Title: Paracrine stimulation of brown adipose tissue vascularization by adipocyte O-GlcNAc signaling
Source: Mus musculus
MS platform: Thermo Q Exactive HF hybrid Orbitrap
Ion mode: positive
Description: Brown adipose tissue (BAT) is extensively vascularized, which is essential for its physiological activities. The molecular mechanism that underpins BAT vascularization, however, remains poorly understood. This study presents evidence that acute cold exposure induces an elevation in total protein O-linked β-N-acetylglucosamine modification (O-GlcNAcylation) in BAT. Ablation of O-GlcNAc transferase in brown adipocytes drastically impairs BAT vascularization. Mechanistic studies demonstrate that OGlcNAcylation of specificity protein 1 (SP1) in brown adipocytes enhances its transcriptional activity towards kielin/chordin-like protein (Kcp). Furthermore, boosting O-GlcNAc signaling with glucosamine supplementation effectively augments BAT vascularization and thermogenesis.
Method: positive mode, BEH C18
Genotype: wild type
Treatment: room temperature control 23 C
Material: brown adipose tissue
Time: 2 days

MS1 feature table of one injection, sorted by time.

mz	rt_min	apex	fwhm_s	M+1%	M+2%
427.3033	9.68	7.2e5	2	-	-
348.1286	9.68	3.2e5	7	-	-
309.2272	9.69	3.5e6	3	-	-
299.1956	9.69	2.8e6	2	-	-
308.1541	9.69	2.7e6	3	-	-
325.2048	9.69	2.5e6	3	18	-
106.0864	9.69	2.3e6	12	-	-
348.2872	9.69	1.3e6	2	-	-
210.1103	9.69	1.3e6	3	-	-
339.1843	9.69	1.3e6	2	-	-
140.0684	9.69	1.2e6	3	-	-
338.3416	9.69	1.1e6	8	-	-
325.1433	9.69	9.8e5	8	-	-
494.5666	9.69	9.3e5	3	-	-
340.1804	9.69	8.3e5	2	-	-
340.1692	9.69	8.3e5	2	-	-
360.3236	9.69	7.9e5	2	-	-
239.2370	9.69	7.9e5	2	-	-
506.3249	9.69	6.7e5	3	-	-
88.0758	9.69	6.1e5	7	-	-
76.0758	9.69	5.7e5	5	-	-
295.2116	9.69	4.8e5	3	-	-
234.0585	9.69	4.2e5	3	-	-
349.1822	9.69	3.9e5	10	-	-
148.0970	9.69	3.5e5	4	-	-
74.0965	9.69	3.0e5	15	-	-
129.0911	9.69	3.0e5	3	-	-
318.2407	9.69	3.0e5	11	-	-
134.1177	9.70	4.4e6	13	-	-
537.5363	9.70	3.8e6	3	37	-
547.4044	9.70	3.4e6	2	-	-
352.1781	9.70	2.9e6	3	20	30
341.1773	9.70	2.9e6	3	-	-
311.1892	9.70	2.6e6	3	-	-
350.1775	9.70	2.3e6	3	14	-
279.1591	9.70	2.2e6	38	-	-
574.4511	9.70	1.7e6	2	35	-
237.2214	9.70	1.5e6	3	-	-
277.2137	9.70	1.3e6	2	-	-
327.1616	9.70	1.2e6	3	-	-
326.3053	9.70	1.2e6	3	-	-
563.3756	9.70	1.1e6	2	-	-
559.5176	9.70	8.5e5	2	-	-
337.2347	9.70	8.1e5	4	-	-
170.1178	9.70	6.3e5	3	-	-
277.2013	9.70	6.2e5	3	-	-
195.1230	9.70	5.7e5	16	-	-
452.3951	9.70	5.3e5	5	-	-
343.1777	9.70	4.9e5	2	-	-
589.4275	9.70	4.7e5	2	-	-
457.3503	9.70	4.5e5	5	-	-
364.3422	9.70	4.3e5	6	-	-
229.1993	9.70	3.7e5	3	-	-
540.4482	9.70	3.3e5	5	-	-
219.2109	9.70	3.1e5	4	-	-
98.0965	9.70	3.1e5	8	-	-
482.3611	9.71	3.2e6	3	30	-
506.3610	9.71	1.5e6	2	-	-
590.4231	9.71	1.2e6	2	-	-
561.5356	9.71	6.9e5	6	-	-
252.2171	9.71	5.5e5	17	-	-
162.1126	9.71	3.7e5	8	-	-
76.0639	9.72	4.6e6	6	-	-
283.2726	9.72	1.7e6	5	-	-
283.5917	9.72	1.5e6	5	-	-
212.2012	9.72	1.2e6	5	-	-
280.9702	9.72	1.1e6	4	-	-
76.3148	9.72	8.3e5	6	-	-
350.2540	9.72	7.1e5	6	-	-
524.3356	9.72	6.0e5	2	-	-
142.1228	9.72	5.1e5	7	-	-
156.1385	9.72	4.8e5	6	-	-
305.7306	9.72	4.7e5	5	-	-
303.9004	9.72	4.6e5	3	-	-
100.0758	9.72	4.1e5	5	-	-
247.2422	9.73	4.6e6	5	19	-
76.0646	9.73	3.2e6	6	-	-
140.8860	9.73	2.6e6	3	-	-
382.2041	9.73	2.6e6	4	-	-
70.8194	9.73	2.5e6	5	-	-
366.2317	9.73	2.3e6	4	26	-
301.2529	9.73	2.0e6	3	-	-
140.8878	9.73	1.9e6	3	-	-
70.8200	9.73	1.8e6	5	-	-
569.5598	9.73	1.8e6	3	42	-
280.9749	9.73	1.4e6	5	-	-
283.5959	9.73	1.3e6	4	-	-
226.2168	9.73	1.3e6	5	-	-
723.1613	9.73	1.3e6	2	109	-
281.9568	9.73	1.2e6	4	-	-
184.1699	9.73	1.1e6	4	-	-
198.1855	9.73	1.1e6	5	-	-
141.1369	9.73	1.0e6	3	-	-
240.2323	9.73	1.0e6	5	-	-
302.9418	9.73	9.9e5	4	-	-
282.6042	9.73	8.4e5	2	-	-
91.0543	9.73	7.9e5	7	-	-
170.1542	9.73	7.8e5	4	-	-
141.1386	9.73	7.8e5	3	-	-
486.2963	9.73	7.1e5	3	-	-
135.1170	9.73	7.1e5	7	-	-
280.9797	9.73	6.9e5	5	-	-
314.3055	9.73	6.6e5	4	-	-
283.5869	9.73	6.4e5	5	-	-
302.8019	9.73	6.1e5	3	-	-
76.3155	9.73	5.8e5	6	-	-
149.1327	9.73	5.3e5	8	-	-
73.2390	9.73	5.3e5	6	-	-
121.1013	9.73	4.9e5	8	-	-
287.2858	9.73	4.8e5	7	-	-
128.1072	9.73	4.5e5	3	-	-
73.2396	9.73	4.1e5	5	-	-
441.8886	9.73	3.9e5	4	-	-
96.7899	9.73	3.8e5	3	-	-
283.2780	9.74	4.3e6	3	-	-
383.1669	9.74	2.6e6	3	24	51
664.4397	9.74	8.9e5	2	-	-
325.3211	9.74	8.5e5	6	-	-
373.2115	9.74	8.1e5	2	-	-
382.1701	9.74	7.5e5	3	-	-
163.1484	9.74	6.7e5	3	-	-
367.2035	9.74	6.6e5	3	-	-
536.3724	9.74	6.5e5	2	-	-
496.4217	9.74	5.2e5	6	-	-
384.2042	9.74	5.2e5	3	-	-
282.6207	9.74	4.9e5	4	-	-
146.3817	9.74	3.8e5	5	-	-
371.3634	9.74	3.3e5	5	-	-
367.1945	9.75	2.7e6	3	-	-
311.2367	9.75	2.1e6	2	-	-
369.2976	9.75	9.2e5	6	-	-
413.3238	9.75	6.6e5	5	-	-
408.3687	9.75	6.1e5	6	-	-
114.0915	9.75	4.8e5	6	-	-
161.1327	9.75	4.0e5	3	-	-
369.2403	9.76	2.2e6	2	22	-
239.2372	9.76	1.7e6	3	13	-
325.7555	9.76	1.7e6	3	-	-
88.3152	9.76	9.5e5	3	-	-
415.2369	9.76	9.5e5	2	-	-
431.2094	9.76	7.6e5	2	-	-
88.3160	9.76	6.8e5	2	-	-
381.2073	9.76	5.6e5	4	-	-
257.2474	9.76	4.5e5	3	-	-
111.0806	9.76	4.1e5	12	-	-
393.2096	9.76	3.3e5	6	-	-
508.3768	9.76	1.1e6	3	-	-
519.4503	9.76	9.2e5	3	-	-
161.0124	9.76	7.1e5	4	-	-
325.2711	9.76	2.9e5	3	-	-
287.2366	9.77	4.3e6	2	20	-
482.3245	9.77	3.1e6	3	-	-
358.1697	9.77	1.9e6	2	-	-
221.1538	9.77	1.1e6	3	-	-
235.1693	9.77	9.8e5	3	-	-
363.1627	9.77	9.2e5	2	-	-
173.9851	9.77	8.3e5	4	-	-
318.2405	9.77	5.2e5	5	-	-
177.1640	9.77	5.0e5	6	-	-
228.1209	9.77	4.4e5	6	-	-
107.0857	9.77	4.2e5	10	-	-
123.1169	9.77	4.0e5	9	-	-
497.4684	9.77	3.9e5	2	-	-
337.2723	9.77	3.8e5	5	-	-
163.9878	9.77	3.7e5	3	-	-
155.1062	9.77	3.4e5	5	-	-
149.9722	9.77	3.2e5	3	-	-
326.1469	9.77	3.2e5	8	-	-
313.2346	9.78	4.1e6	2	-	-
349.2111	9.78	1.1e6	2	-	-
304.2772	9.78	5.7e5	3	-	-
280.1049	9.78	5.1e5	42	-	-
127.1119	9.78	3.9e5	5	-	-
153.0912	9.78	3.8e5	6	-	-
302.2454	9.79	4.0e6	4	-	-
600.4662	9.79	1.3e6	2	-	-
398.3626	9.79	6.7e5	3	-	-
616.4377	9.79	6.5e5	2	-	-
113.0962	9.79	5.1e5	15	-	-
644.3772	9.79	3.5e5	3	-	-
303.2168	9.80	4.1e6	3	16	11
90.0915	9.80	2.3e6	18	-	-
337.2048	9.80	1.7e6	4	18	-
321.2274	9.80	1.4e6	4	-	-
210.1102	9.80	1.2e6	5	-	-
304.2743	9.80	1.2e6	7	-	-
333.1715	9.80	1.1e6	4	-	-
188.1283	9.80	1.1e6	4	-	-
366.1850	9.80	9.5e5	4	-	-
365.1998	9.80	8.0e5	4	-	-
279.2487	9.80	7.6e5	4	-	-
354.3000	9.80	6.6e5	2	-	-
148.0969	9.80	5.0e5	5	-	-
132.1021	9.80	4.8e5	11	-	-
114.0664	9.80	4.4e5	12	-	-
522.3561	9.80	4.0e5	4	-	-
337.2405	9.80	3.7e5	3	-	-
93.0700	9.80	3.2e5	5	-	-
274.2742	9.80	3.1e5	7	-	-
143.1068	9.80	3.0e5	4	-	-
